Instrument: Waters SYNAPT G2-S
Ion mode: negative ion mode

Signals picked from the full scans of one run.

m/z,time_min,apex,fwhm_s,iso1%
636.351,9.23,9.8e2,7,-
745.396,9.23,7.4e2,5,48
429.287,9.23,6.1e2,6,-
789.405,9.23,5.5e2,18,-
603.322,9.25,5.6e2,13,-
385.120,9.25,5.5e2,18,-
429.189,9.27,4.1e2,5,-
375.150,9.28,9.4e2,3,-
405.139,9.28,6.2e2,3,-
293.179,9.28,5.1e2,16,-
339.128,9.30,3.0e3,4,20
370.148,9.30,4.7e2,20,-
401.085,9.30,4.4e2,12,29
490.250,9.30,3.6e2,20,-
200.986,9.32,5.5e2,49,-
118.924,9.32,5.0e2,23,-
401.081,9.32,4.7e2,10,26
593.186,9.34,5.7e2,13,-
489.245,9.38,3.2e3,9,-
429.163,9.38,1.7e3,7,-
299.259,9.38,1.5e3,9,10
425.166,9.38,9.6e2,5,-
271.228,9.40,5.3e3,3,23
265.108,9.40,1.3e3,16,-
510.224,9.42,3.0e3,28,36
429.265,9.42,2.6e3,8,31
325.133,9.42,1.8e3,3,-
251.129,9.42,4.6e2,58,-
427.180,9.43,1.3e3,4,30
527.193,9.43,8.2e2,11,-
377.199,9.43,4.4e2,8,-
661.169,9.43,3.9e2,14,-
355.158,9.45,3.3e3,12,-
587.164,9.45,2.4e3,31,-
490.239,9.45,1.1e3,25,21
975.486,9.45,4.4e2,21,98
998.470,9.45,4.3e2,11,-
645.195,9.45,4.1e2,16,-
381.176,9.45,3.9e2,10,-
451.201,9.47,1.8e3,18,-
